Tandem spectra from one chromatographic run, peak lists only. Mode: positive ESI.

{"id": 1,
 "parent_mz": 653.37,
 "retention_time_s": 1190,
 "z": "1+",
 "ms2": [[223.16, 0.19], [279.15, 0.31], [316.96, 0.19], [333.38, 0.10], [349.63, 0.07], [387.24, 0.32], [474.05, 0.15], [518.64, 0.39], [535.30, 0.43], [539.21, 0.19], [562.36, 0.12], [609.04, 0.10], [619.04, 0.71], [637.19, 1.00], [637.82, 0.43]]}

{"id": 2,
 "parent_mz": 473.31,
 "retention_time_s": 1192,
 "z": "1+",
 "ms2": [[237.17, 0.12], [311.26, 1.00], [327.28, 0.06], [345.32, 0.09], [346.29, 0.08], [363.27, 0.05], [381.22, 0.07], [395.45, 0.05], [419.21, 0.35], [437.33, 0.25], [455.19, 0.32]]}

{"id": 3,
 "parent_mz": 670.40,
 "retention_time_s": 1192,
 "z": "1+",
 "ms2": [[346.17, 0.53], [346.68, 0.20], [510.34, 0.17], [510.84, 0.07], [591.44, 1.00], [654.82, 0.04]]}

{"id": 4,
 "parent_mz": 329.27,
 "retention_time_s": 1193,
 "ms2": [[123.17, 0.04], [149.01, 0.04], [219.11, 0.30], [237.17, 0.83], [250.99, 0.10], [252.93, 0.18], [255.11, 0.44], [311.30, 1.00], [329.27, 0.04]]}

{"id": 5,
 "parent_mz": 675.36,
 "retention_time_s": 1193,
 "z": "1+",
 "ms2": [[365.04, 0.05], [366.10, 0.04], [513.37, 0.27], [514.33, 1.00], [515.33, 0.18]]}

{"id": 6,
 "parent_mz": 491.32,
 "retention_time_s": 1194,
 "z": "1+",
 "ms2": [[233.03, 0.15], [276.50, 0.23], [331.54, 0.14], [346.72, 0.30], [347.31, 0.64], [363.21, 0.80], [372.46, 0.90], [374.83, 0.19], [410.03, 0.68], [411.42, 0.38], [412.37, 0.20], [415.34, 0.34], [439.87, 0.24], [442.17, 0.16], [448.17, 1.00], [451.02, 0.62], [457.28, 0.36], [473.95, 0.65]]}

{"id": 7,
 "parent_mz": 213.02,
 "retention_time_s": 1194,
 "ms2": [[87.97, 0.13], [93.97, 0.19], [118.86, 0.28], [119.89, 0.06], [120.95, 0.08], [129.88, 0.06], [131.02, 0.06], [163.17, 0.07], [166.74, 0.50], [170.08, 0.37], [171.14, 0.24], [171.80, 0.16], [177.21, 0.17], [178.04, 0.05], [185.08, 0.08], [195.06, 1.00], [196.07, 0.06], [213.30, 0.42]]}

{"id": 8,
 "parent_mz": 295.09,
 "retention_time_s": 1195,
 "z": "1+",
 "ms2": [[201.03, 1.00], [217.00, 0.22], [295.06, 0.23]]}

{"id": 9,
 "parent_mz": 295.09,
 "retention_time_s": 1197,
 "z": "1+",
 "ms2": [[201.01, 1.00], [201.98, 0.30], [217.03, 0.21], [217.99, 0.06], [295.06, 0.16]]}

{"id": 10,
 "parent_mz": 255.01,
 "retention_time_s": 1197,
 "ms2": [[87.93, 1.00], [130.15, 0.17], [209.10, 0.05], [213.04, 0.04], [219.27, 0.06], [223.09, 0.04], [237.10, 0.35]]}

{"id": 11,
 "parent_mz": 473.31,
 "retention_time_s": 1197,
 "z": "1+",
 "ms2": [[219.30, 0.18], [287.06, 0.19], [311.39, 0.97], [312.31, 0.70], [333.01, 0.14], [345.53, 0.16], [363.24, 0.45], [366.46, 0.13], [381.05, 0.22], [413.90, 0.35], [417.15, 0.14], [419.27, 0.89], [428.04, 0.25], [437.51, 0.25], [438.51, 0.41], [455.26, 1.00], [456.17, 0.67], [457.51, 0.35]]}

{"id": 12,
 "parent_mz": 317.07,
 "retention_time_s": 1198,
 "ms2": [[145.36, 0.10], [187.12, 0.11], [189.09, 0.07], [207.21, 0.08], [211.21, 0.10], [215.32, 0.06], [229.13, 0.06], [234.29, 0.07], [252.70, 0.05], [261.05, 0.05], [271.11, 0.38], [275.34, 0.15], [281.13, 0.21], [284.82, 0.06], [299.21, 1.00], [300.20, 0.05], [300.98, 0.06], [317.19, 0.21]]}

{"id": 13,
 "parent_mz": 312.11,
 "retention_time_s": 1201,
 "ms2": [[135.87, 0.03], [144.95, 0.05], [149.17, 0.07], [190.25, 0.03], [192.27, 0.05], [196.14, 0.05], [210.11, 0.12], [212.12, 0.03], [238.07, 0.09], [253.25, 0.12], [256.16, 0.08], [268.19, 0.09], [271.10, 0.20], [284.19, 0.22], [293.96, 0.09], [295.39, 0.05], [296.08, 0.04], [312.40, 1.00]]}

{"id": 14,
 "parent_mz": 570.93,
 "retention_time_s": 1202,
 "ms2": [[316.85, 1.00], [317.78, 0.06], [401.44, 0.04], [479.58, 0.07], [525.09, 0.07], [532.03, 0.04], [535.26, 0.16], [552.19, 0.14], [552.87, 0.18], [553.62, 0.06]]}

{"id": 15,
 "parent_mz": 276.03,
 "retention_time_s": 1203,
 "ms2": [[131.07, 0.13], [148.02, 0.14], [152.08, 0.09], [157.00, 0.15], [179.28, 0.10], [185.27, 0.10], [215.11, 0.34], [223.14, 0.09], [225.22, 0.18], [229.07, 0.21], [230.95, 0.11], [234.78, 1.00], [239.16, 0.19], [257.18, 0.13], [258.04, 0.34], [259.08, 0.31], [261.34, 0.11], [276.22, 0.57]]}

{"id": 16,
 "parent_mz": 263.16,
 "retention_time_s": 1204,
 "ms2": [[90.93, 0.04], [110.75, 0.15], [119.01, 0.23], [126.92, 0.05], [128.99, 0.19], [135.13, 0.20], [143.02, 0.04], [161.01, 0.04], [177.09, 0.04], [199.16, 0.20], [203.01, 0.06], [207.12, 0.09], [209.01, 0.05], [216.98, 0.17], [221.16, 0.12], [227.02, 0.18], [245.07, 1.00], [263.18, 0.08]]}

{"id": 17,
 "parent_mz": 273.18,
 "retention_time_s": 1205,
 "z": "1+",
 "ms2": [[133.03, 0.45], [134.08, 0.48], [159.12, 0.10], [167.11, 0.15], [167.98, 0.76], [171.93, 0.08], [174.07, 0.28], [194.91, 0.07], [196.03, 0.35], [213.07, 0.11], [223.28, 0.08], [228.15, 0.25], [228.74, 0.15], [229.29, 0.11], [232.09, 0.10], [241.33, 0.10], [256.04, 1.00], [257.11, 0.16]]}

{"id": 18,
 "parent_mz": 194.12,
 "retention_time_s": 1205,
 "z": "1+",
 "ms2": [[166.01, 1.00], [167.04, 0.33], [179.04, 0.20], [180.04, 0.07], [194.09, 0.22]]}

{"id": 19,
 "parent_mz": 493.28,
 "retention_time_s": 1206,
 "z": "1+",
 "ms2": [[169.11, 0.35], [171.22, 0.20], [173.20, 0.16], [183.09, 0.21], [185.22, 0.23], [187.25, 0.22], [199.21, 0.19], [211.10, 0.38], [215.18, 0.23], [229.15, 0.15], [239.18, 0.20], [257.38, 0.42], [331.16, 1.00], [389.43, 0.18], [433.10, 0.17], [439.15, 0.16], [457.19, 0.15], [475.34, 0.57]]}

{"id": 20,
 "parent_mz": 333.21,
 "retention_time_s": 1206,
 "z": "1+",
 "ms2": [[121.15, 0.08], [144.92, 0.04], [148.94, 0.77], [157.30, 0.06], [173.09, 0.05], [197.15, 0.14], [209.16, 0.05], [213.05, 0.05], [215.28, 0.06], [255.16, 0.95], [273.17, 0.12], [275.12, 0.05], [277.10, 0.05], [279.21, 0.06], [297.14, 0.26], [301.43, 0.15], [315.07, 1.00], [333.25, 0.22]]}

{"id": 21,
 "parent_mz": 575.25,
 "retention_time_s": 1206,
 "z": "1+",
 "ms2": [[239.17, 0.20], [257.06, 0.30], [319.07, 0.08], [320.91, 0.15], [331.17, 0.22], [339.18, 0.06], [349.27, 0.79], [350.16, 0.06], [355.12, 0.06], [373.34, 0.05], [395.03, 0.30], [409.20, 0.12], [433.83, 0.05], [455.41, 0.05], [516.76, 0.04], [528.87, 0.04], [539.31, 0.11], [557.17, 1.00]]}

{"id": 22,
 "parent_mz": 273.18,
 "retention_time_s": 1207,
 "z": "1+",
 "ms2": [[104.96, 0.09], [120.94, 0.06], [132.96, 0.89], [149.04, 0.19], [167.12, 0.65], [199.14, 0.05], [211.22, 0.07], [213.15, 0.11], [215.47, 0.05], [227.19, 0.12], [227.95, 0.41], [231.03, 0.05], [237.08, 0.08], [240.20, 0.06], [255.16, 1.00], [264.25, 0.05], [273.15, 0.06]]}

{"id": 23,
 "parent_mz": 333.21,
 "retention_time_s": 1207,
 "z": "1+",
 "ms2": [[148.96, 0.51], [150.06, 0.52], [185.20, 0.06], [190.08, 0.10], [211.07, 0.11], [212.12, 0.10], [213.30, 0.06], [216.31, 0.06], [254.66, 0.14], [256.20, 1.00], [271.06, 0.06], [273.87, 0.10], [289.25, 0.15], [292.22, 0.08], [298.21, 0.09], [304.62, 0.08], [315.73, 0.07], [316.32, 0.21]]}

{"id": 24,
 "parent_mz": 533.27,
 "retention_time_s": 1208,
 "ms2": [[185.67, 0.25], [203.07, 0.58], [224.96, 0.27], [258.84, 0.44], [260.33, 0.33], [339.25, 0.26], [355.39, 0.29], [370.90, 0.39], [371.40, 1.00], [372.24, 0.22], [437.32, 0.70], [474.90, 0.34], [487.16, 0.23], [489.24, 0.80], [501.96, 0.83], [505.21, 0.19], [515.00, 0.78], [533.52, 0.66]]}

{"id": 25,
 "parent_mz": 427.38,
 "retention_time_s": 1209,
 "ms2": [[129.02, 0.31], [170.88, 0.05], [268.15, 0.05], [269.09, 1.00], [287.01, 0.41], [301.39, 0.05], [308.83, 0.05], [315.33, 0.07], [327.43, 0.05], [341.43, 0.07], [365.61, 0.04], [367.14, 0.04], [408.93, 0.06], [418.62, 0.18]]}

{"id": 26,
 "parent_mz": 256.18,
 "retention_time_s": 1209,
 "ms2": [[87.88, 0.56], [149.11, 0.18], [169.04, 0.17], [170.06, 0.19], [172.01, 0.29], [188.05, 0.19], [197.16, 0.52], [198.12, 0.86], [200.25, 0.21], [211.28, 0.34], [212.09, 0.93], [213.12, 1.00], [214.17, 0.72], [214.88, 0.35], [237.20, 0.37], [238.10, 0.94], [241.21, 0.19], [256.22, 0.24]]}

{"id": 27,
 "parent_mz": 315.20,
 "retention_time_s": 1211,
 "ms2": [[150.99, 0.07], [177.05, 0.12], [185.15, 0.11], [187.25, 0.09], [201.20, 0.10], [240.79, 0.26], [241.29, 0.45], [253.18, 0.12], [258.98, 0.33], [268.94, 0.14], [274.06, 0.10], [279.03, 0.31], [283.30, 0.08], [297.14, 1.00], [298.10, 0.08], [300.05, 0.20], [301.11, 0.07], [315.28, 0.39]]}

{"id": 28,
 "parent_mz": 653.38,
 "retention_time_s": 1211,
 "ms2": [[230.94, 0.11], [265.18, 0.13], [327.24, 0.07], [329.10, 0.10], [334.21, 0.15], [374.07, 0.08], [523.33, 0.09], [578.95, 0.08], [584.98, 0.10], [586.05, 0.11], [595.64, 0.15], [606.43, 0.08], [607.01, 0.21], [608.55, 0.30], [609.05, 0.11], [634.90, 1.00], [635.40, 0.19], [636.00, 0.19]]}

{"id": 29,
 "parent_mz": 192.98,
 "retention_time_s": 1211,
 "ms2": [[118.99, 0.07], [151.81, 1.00], [164.99, 0.24], [171.98, 0.12], [174.05, 0.10], [175.08, 0.04]]}

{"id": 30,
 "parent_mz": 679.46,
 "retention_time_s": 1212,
 "ms2": [[256.14, 0.07], [413.47, 0.02], [453.41, 0.03], [478.36, 0.02], [503.38, 0.03], [514.34, 0.06], [516.33, 0.07], [563.51, 0.05], [616.98, 0.04], [621.41, 0.11], [625.90, 0.11], [633.24, 0.04], [643.05, 0.06], [650.75, 0.03], [651.61, 0.02], [660.28, 0.03], [661.16, 0.08], [679.43, 1.00]]}

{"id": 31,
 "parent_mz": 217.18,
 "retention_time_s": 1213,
 "ms2": [[111.13, 0.09], [123.00, 0.09], [127.21, 0.13], [129.00, 0.23], [133.11, 0.11], [133.96, 0.10], [148.28, 0.09], [157.05, 1.00], [159.17, 0.17], [171.05, 0.48], [173.15, 0.18], [175.04, 0.63], [175.80, 0.34], [184.94, 0.29], [189.27, 0.08], [196.14, 0.27], [198.91, 0.71], [217.12, 0.46]]}

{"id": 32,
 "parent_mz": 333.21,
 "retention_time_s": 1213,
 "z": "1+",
 "ms2": [[148.99, 0.06], [160.86, 0.07], [175.01, 0.09], [177.06, 0.05], [201.30, 0.07], [205.00, 0.19], [215.05, 0.05], [217.41, 0.05], [229.22, 0.08], [253.04, 0.07], [263.30, 0.07], [281.33, 0.22], [289.31, 0.18], [293.33, 0.09], [299.14, 0.39], [307.28, 0.09], [314.33, 0.08], [317.21, 1.00]]}

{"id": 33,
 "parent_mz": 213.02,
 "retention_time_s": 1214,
 "ms2": [[88.11, 0.15], [93.88, 0.23], [118.97, 0.30], [129.99, 0.08], [131.10, 0.13], [157.15, 0.24], [166.84, 1.00], [170.03, 0.27], [170.99, 0.59], [171.95, 0.11], [177.09, 0.27], [181.22, 0.08], [185.04, 0.36], [192.11, 0.28], [194.07, 0.07], [195.19, 0.99], [198.89, 0.09], [213.28, 0.50]]}

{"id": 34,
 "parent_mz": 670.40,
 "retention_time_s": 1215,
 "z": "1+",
 "ms2": [[311.30, 0.33], [329.05, 1.00], [344.20, 0.05], [366.36, 0.04], [468.16, 0.10], [490.54, 0.15], [624.44, 0.16], [635.35, 0.09], [651.61, 0.04], [652.17, 0.21], [652.92, 0.47]]}

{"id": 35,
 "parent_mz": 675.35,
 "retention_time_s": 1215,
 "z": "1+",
 "ms2": [[513.31, 1.00], [514.35, 0.06], [657.15, 0.11]]}

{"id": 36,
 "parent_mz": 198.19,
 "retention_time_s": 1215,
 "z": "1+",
 "ms2": [[69.00, 0.14], [80.87, 0.05], [81.94, 0.06], [82.85, 0.07], [83.99, 0.09], [93.93, 0.08], [95.00, 0.07], [96.95, 0.05], [98.10, 0.11], [107.19, 0.07], [107.94, 0.10], [110.98, 1.00], [122.08, 0.05], [157.13, 0.17], [157.96, 0.69], [163.07, 0.06], [171.13, 0.10], [181.00, 0.37]]}

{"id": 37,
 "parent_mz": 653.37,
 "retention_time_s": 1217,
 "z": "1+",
 "ms2": [[289.33, 0.16], [357.29, 0.08], [437.97, 0.11], [490.55, 0.09], [563.01, 0.14], [573.05, 0.12], [582.80, 0.15], [586.20, 0.12], [597.17, 0.50], [608.06, 0.54], [617.28, 0.14], [635.74, 0.18], [636.67, 1.00], [637.24, 0.67]]}

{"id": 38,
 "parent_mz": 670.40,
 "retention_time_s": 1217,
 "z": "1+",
 "ms2": [[238.33, 0.15], [255.24, 0.09], [312.36, 0.55], [324.59, 0.08], [329.19, 0.50], [330.14, 1.00], [455.07, 0.09], [463.51, 0.13], [468.57, 0.18], [491.11, 0.21], [522.17, 0.17], [542.69, 0.23], [559.12, 0.18], [579.47, 0.10], [591.44, 0.20], [610.11, 0.09], [611.39, 0.15], [653.48, 0.52]]}

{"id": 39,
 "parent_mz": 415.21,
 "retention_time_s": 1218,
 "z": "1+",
 "ms2": [[118.98, 1.00], [126.98, 0.09], [132.97, 0.19], [151.08, 0.04], [247.01, 0.08], [251.12, 0.10], [259.12, 0.06], [277.02, 0.18], [279.06, 0.07], [295.09, 0.43], [397.07, 0.11]]}

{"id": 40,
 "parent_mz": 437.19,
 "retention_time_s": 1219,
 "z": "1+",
 "ms2": [[159.02, 0.06], [303.09, 1.00], [304.13, 0.13], [391.06, 0.15], [392.14, 0.09], [407.12, 0.06], [418.15, 0.07], [419.08, 0.08], [437.37, 0.18]]}

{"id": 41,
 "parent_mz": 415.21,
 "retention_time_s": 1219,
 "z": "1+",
 "ms2": [[118.99, 1.00], [120.00, 0.35], [126.93, 0.08], [132.98, 0.21], [133.99, 0.06], [151.07, 0.05], [247.04, 0.04], [252.06, 0.05], [276.94, 0.12], [278.07, 0.09], [279.13, 0.05], [295.05, 0.31], [296.13, 0.22], [398.23, 0.05]]}

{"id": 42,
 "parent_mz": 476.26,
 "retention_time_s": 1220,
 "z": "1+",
 "ms2": [[184.22, 0.04], [317.15, 0.05], [376.19, 0.05], [415.04, 0.83], [431.92, 1.00], [434.89, 0.04], [457.16, 0.10], [458.11, 0.69], [459.18, 0.11]]}

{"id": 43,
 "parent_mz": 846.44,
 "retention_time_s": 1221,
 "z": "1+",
 "ms2": [[415.25, 0.71], [432.04, 1.00], [433.24, 0.54], [486.12, 0.20], [490.85, 0.41], [512.01, 0.28], [567.13, 0.13], [675.14, 0.36], [810.89, 0.35], [829.21, 0.20]]}

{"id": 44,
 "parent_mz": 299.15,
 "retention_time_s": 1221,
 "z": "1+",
 "ms2": [[128.96, 0.08], [134.94, 0.25], [146.95, 0.14], [164.96, 1.00], [263.09, 0.04], [281.13, 0.22]]}

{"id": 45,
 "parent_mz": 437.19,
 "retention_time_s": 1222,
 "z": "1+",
 "ms2": [[303.11, 1.00], [304.11, 0.23], [407.21, 0.11], [437.17, 0.23]]}

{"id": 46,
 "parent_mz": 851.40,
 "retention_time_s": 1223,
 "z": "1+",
 "ms2": [[437.20, 1.00], [438.24, 0.61], [851.66, 0.21]]}

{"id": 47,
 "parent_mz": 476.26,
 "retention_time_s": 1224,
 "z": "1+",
 "ms2": [[240.31, 0.13], [303.10, 0.18], [308.56, 0.17], [317.06, 0.16], [318.27, 0.14], [343.24, 0.12], [347.14, 0.11], [356.00, 0.19], [389.64, 0.16], [416.23, 0.52], [432.96, 1.00], [441.20, 0.19], [458.05, 0.21], [458.77, 0.74], [459.29, 0.51], [467.94, 0.33], [468.70, 0.10], [476.38, 0.72]]}

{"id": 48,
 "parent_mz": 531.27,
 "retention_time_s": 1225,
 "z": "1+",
 "ms2": [[191.40, 0.08], [199.00, 0.06], [220.23, 0.18], [235.08, 0.75], [243.13, 0.14], [273.48, 0.10], [279.09, 0.14], [301.13, 0.07], [307.12, 0.53], [346.66, 0.09], [397.15, 0.40], [411.10, 1.00], [454.89, 0.07], [463.17, 0.09], [491.01, 0.07], [492.87, 0.08], [513.12, 0.46], [513.90, 0.09]]}

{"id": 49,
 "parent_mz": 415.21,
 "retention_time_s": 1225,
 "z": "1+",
 "ms2": [[118.98, 1.00], [119.98, 0.85], [121.06, 0.32], [126.99, 0.10], [133.08, 0.21], [134.04, 0.10], [134.88, 0.09], [150.85, 0.07], [152.01, 0.09], [261.05, 0.08], [277.21, 0.09], [279.20, 0.19], [281.12, 0.10], [295.10, 0.13], [296.00, 0.26], [297.04, 0.28], [350.61, 0.08], [399.04, 0.19]]}

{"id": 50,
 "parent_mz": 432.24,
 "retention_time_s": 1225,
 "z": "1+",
 "ms2": [[300.23, 0.31], [367.27, 1.00], [417.12, 0.57]]}

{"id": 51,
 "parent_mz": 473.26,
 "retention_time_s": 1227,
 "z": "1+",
 "ms2": [[266.08, 0.17], [279.15, 0.30], [291.37, 0.12], [312.96, 0.11], [318.40, 0.25], [346.93, 0.24], [366.03, 0.21], [373.39, 0.41], [390.14, 0.24], [391.21, 0.12], [409.28, 0.18], [427.10, 1.00], [428.65, 0.20], [436.99, 0.32], [454.79, 0.78], [455.35, 0.17], [464.28, 0.27], [473.14, 0.51]]}

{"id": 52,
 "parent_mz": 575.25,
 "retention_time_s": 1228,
 "ms2": [[229.51, 0.14], [239.16, 0.21], [257.16, 0.42], [258.10, 0.13], [318.97, 0.66], [331.31, 0.75], [343.20, 0.15], [348.97, 0.32], [349.49, 0.16], [395.12, 0.28], [409.18, 0.29], [453.33, 0.11], [464.60, 0.13], [515.27, 0.22], [516.89, 0.17], [537.48, 0.19], [557.11, 1.00], [558.24, 0.37]]}

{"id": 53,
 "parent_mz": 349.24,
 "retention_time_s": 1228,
 "ms2": [[130.95, 0.05], [161.16, 0.05], [183.21, 0.06], [189.23, 0.06], [281.17, 0.08], [295.25, 0.06], [299.05, 0.11], [313.22, 0.24], [317.26, 0.14], [331.14, 1.00], [339.75, 0.07]]}

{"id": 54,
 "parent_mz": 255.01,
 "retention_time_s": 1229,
 "ms2": [[87.87, 1.00], [123.15, 0.06], [130.16, 0.06], [199.03, 0.05], [209.22, 0.07], [213.18, 0.11], [219.10, 0.06], [236.14, 0.05], [237.18, 0.32], [246.04, 0.04], [255.07, 0.05]]}

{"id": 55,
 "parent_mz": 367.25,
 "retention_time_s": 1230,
 "ms2": [[150.10, 0.10], [237.20, 0.23], [240.37, 0.10], [269.24, 0.12], [280.04, 0.19], [284.34, 0.12], [307.33, 0.15], [308.91, 0.35], [311.39, 0.10], [325.90, 0.27], [330.75, 0.20], [331.44, 0.13], [335.34, 0.24], [338.48, 0.12], [346.46, 0.22], [349.21, 1.00], [350.46, 0.19], [367.34, 0.34]]}

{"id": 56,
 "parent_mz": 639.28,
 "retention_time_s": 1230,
 "ms2": [[222.08, 0.13], [288.41, 0.11], [346.76, 0.60], [395.33, 0.27], [471.22, 0.27], [539.03, 0.10], [553.04, 0.10], [592.80, 0.21], [603.06, 0.52], [620.95, 1.00], [621.47, 0.06]]}

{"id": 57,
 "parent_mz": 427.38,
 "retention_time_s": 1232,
 "ms2": [[129.02, 0.38], [147.19, 0.09], [170.92, 0.07], [268.37, 0.10], [269.08, 1.00], [287.10, 0.28], [293.17, 0.09], [300.97, 0.16], [313.33, 0.09], [315.03, 0.06], [332.32, 0.07], [364.74, 0.08], [371.39, 0.07], [381.29, 0.20], [382.22, 0.05], [391.11, 0.16], [399.20, 0.06], [407.02, 0.06]]}

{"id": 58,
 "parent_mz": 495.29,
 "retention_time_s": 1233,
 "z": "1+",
 "ms2": [[161.15, 0.13], [171.09, 0.24], [213.08, 0.14], [217.23, 0.17], [227.27, 0.13], [231.17, 0.15], [241.11, 0.28], [253.14, 0.14], [257.28, 0.15], [259.34, 0.20], [295.32, 0.11], [333.19, 1.00], [398.92, 0.15], [428.97, 0.14], [437.37, 0.21], [453.54, 0.19], [459.20, 0.18], [477.29, 0.91]]}

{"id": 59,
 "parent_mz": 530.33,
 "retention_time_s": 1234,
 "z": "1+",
 "ms2": [[241.05, 0.07], [258.88, 0.06], [259.38, 0.07], [351.42, 0.43], [352.14, 0.07], [390.24, 0.09], [444.37, 0.11], [495.14, 1.00], [497.03, 0.06], [510.83, 0.05], [512.37, 0.20], [512.90, 0.07]]}

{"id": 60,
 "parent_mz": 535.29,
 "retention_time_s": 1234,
 "ms2": [[185.21, 0.10], [203.36, 0.10], [217.28, 0.11], [259.14, 1.00], [301.28, 0.10], [304.95, 0.14], [306.05, 0.07], [306.91, 0.14], [373.08, 0.21], [415.20, 0.15], [424.79, 0.10], [445.20, 0.11], [453.30, 0.08], [476.83, 0.04], [489.02, 0.07], [492.88, 0.11], [517.36, 0.56], [535.36, 0.52]]}

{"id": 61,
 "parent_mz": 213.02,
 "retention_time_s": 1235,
 "ms2": [[88.04, 0.21], [91.06, 0.07], [93.99, 0.15], [118.84, 0.11], [120.99, 0.12], [131.04, 0.11], [135.18, 0.09], [163.13, 0.06], [166.77, 1.00], [170.10, 0.26], [171.07, 0.16], [171.64, 0.09], [177.06, 0.16], [192.24, 0.18], [194.03, 0.12], [195.07, 0.97], [200.74, 0.17], [213.05, 0.39]]}

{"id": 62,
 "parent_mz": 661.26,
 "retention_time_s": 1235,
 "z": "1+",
 "ms2": [[339.01, 0.32], [507.23, 1.00], [569.23, 0.20], [587.27, 0.04], [643.33, 0.15]]}

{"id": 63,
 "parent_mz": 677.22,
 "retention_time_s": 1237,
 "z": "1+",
 "ms2": [[275.06, 0.34], [287.04, 1.00], [292.92, 0.20], [347.03, 0.12], [355.08, 0.08], [373.33, 0.06], [395.39, 0.04], [398.25, 0.05], [429.13, 0.08], [431.83, 0.12], [467.19, 0.11], [514.36, 0.18], [515.44, 0.13], [523.18, 0.95], [585.24, 0.59], [594.35, 0.05], [621.46, 0.14], [627.16, 0.05]]}

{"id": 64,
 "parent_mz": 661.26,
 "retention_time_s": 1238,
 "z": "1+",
 "ms2": [[321.11, 0.10], [338.96, 0.43], [340.20, 0.21], [352.87, 0.06], [451.31, 0.07], [464.37, 0.10], [479.19, 0.08], [507.28, 0.93], [508.32, 1.00], [569.39, 0.12], [570.22, 0.10], [642.85, 0.06], [643.35, 0.07], [644.24, 0.20]]}

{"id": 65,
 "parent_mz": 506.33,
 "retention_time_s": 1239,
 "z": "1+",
 "ms2": [[206.90, 0.05], [277.16, 0.06], [320.92, 0.08], [327.09, 0.36], [391.96, 0.07], [393.89, 0.06], [471.22, 1.00], [488.47, 0.15], [488.97, 0.54]]}

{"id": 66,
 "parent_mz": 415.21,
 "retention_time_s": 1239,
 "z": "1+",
 "ms2": [[117.14, 0.06], [119.04, 1.00], [126.99, 0.12], [132.95, 0.09], [144.88, 0.08], [276.87, 0.20], [278.99, 0.06], [295.13, 0.33], [301.03, 0.09], [333.41, 0.12], [340.91, 0.08], [355.32, 0.09], [361.39, 0.14], [383.05, 0.10], [397.21, 0.44], [398.33, 0.11], [406.11, 0.09], [415.27, 0.09]]}

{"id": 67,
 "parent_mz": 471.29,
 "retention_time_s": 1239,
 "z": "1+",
 "ms2": [[171.03, 0.06], [217.28, 0.10], [227.05, 0.08], [235.20, 0.14], [265.36, 0.07], [277.30, 0.15], [309.19, 1.00], [319.26, 0.10], [325.18, 0.10], [327.15, 0.10], [343.20, 0.07], [349.27, 0.06], [371.56, 0.06], [399.24, 0.07], [417.25, 0.16], [429.33, 0.05], [435.27, 0.19], [453.36, 0.46]]}

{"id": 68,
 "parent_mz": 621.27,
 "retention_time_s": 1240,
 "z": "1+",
 "ms2": [[232.15, 0.37], [305.32, 0.46], [306.26, 0.37], [321.26, 0.34], [339.14, 0.18], [340.26, 0.26], [360.34, 0.27], [476.18, 0.34], [494.10, 0.52], [511.34, 0.16], [512.22, 0.16], [530.43, 0.17], [586.02, 0.27], [586.61, 0.37], [590.66, 0.15], [603.80, 1.00], [621.01, 0.21], [621.54, 0.17]]}

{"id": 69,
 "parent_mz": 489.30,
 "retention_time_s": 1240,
 "ms2": [[183.09, 0.13], [184.94, 0.10], [239.16, 0.14], [250.04, 0.13], [298.26, 0.29], [317.15, 0.49], [327.41, 0.12], [337.94, 0.08], [356.20, 0.13], [373.21, 0.10], [379.40, 0.21], [408.08, 0.10], [432.52, 1.00], [453.01, 0.51], [457.08, 0.18], [466.33, 0.50], [471.32, 0.89], [484.15, 0.90]]}

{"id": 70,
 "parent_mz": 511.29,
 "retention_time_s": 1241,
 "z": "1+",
 "ms2": [[168.91, 0.34], [185.11, 1.00], [203.11, 0.67], [229.23, 0.88], [259.06, 0.58], [281.20, 0.33], [283.05, 0.50], [294.26, 0.33], [325.38, 0.52], [329.00, 0.35], [342.84, 0.37], [349.44, 0.61], [365.47, 0.51], [429.33, 0.94], [453.39, 0.44], [464.95, 0.53], [477.56, 0.47], [479.15, 0.34]]}

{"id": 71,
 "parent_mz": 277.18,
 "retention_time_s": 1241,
 "ms2": [[171.15, 0.08], [185.13, 0.05], [187.04, 0.04], [194.80, 0.06], [213.20, 0.06], [217.18, 0.04], [218.20, 0.06], [223.20, 0.06], [231.01, 0.06], [235.13, 0.13], [235.88, 0.07], [241.10, 0.19], [259.20, 1.00], [277.34, 0.08]]}

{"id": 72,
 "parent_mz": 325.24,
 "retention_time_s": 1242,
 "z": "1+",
 "ms2": [[155.02, 0.97], [197.14, 0.08], [223.15, 0.18], [233.29, 0.06], [251.14, 0.31], [268.15, 0.20], [269.16, 1.00], [307.12, 0.20], [325.13, 0.09]]}

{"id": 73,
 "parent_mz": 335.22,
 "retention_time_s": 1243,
 "ms2": [[149.07, 0.19], [195.10, 0.07], [205.02, 0.11], [216.90, 0.10], [232.93, 0.13], [254.25, 0.06], [263.47, 0.05], [271.11, 0.14], [276.18, 0.06], [276.71, 0.06], [277.37, 0.09], [279.16, 0.05], [281.17, 0.10], [289.02, 0.26], [293.28, 0.06], [298.84, 0.51], [299.42, 0.08], [317.11, 1.00]]}

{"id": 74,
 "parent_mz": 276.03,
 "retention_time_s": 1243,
 "ms2": [[95.00, 0.07], [130.90, 0.09], [157.06, 0.06], [169.88, 0.20], [187.01, 0.10], [204.20, 0.13], [207.10, 0.10], [211.37, 0.07], [213.20, 0.09], [215.27, 0.11], [232.81, 0.07], [234.89, 1.00], [239.15, 0.12], [257.17, 0.14], [258.07, 0.43], [259.05, 0.07], [261.30, 0.06], [276.06, 0.18]]}

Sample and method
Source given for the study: sea water
MS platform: TSQ Vantage (Thermo Scientific)
Setting: coastal bay, surface water
Method: reverse phase LC, TSQ Vantage SRM, ESI
Material: surface seawater
Title: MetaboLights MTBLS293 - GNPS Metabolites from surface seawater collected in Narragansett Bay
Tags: sea water
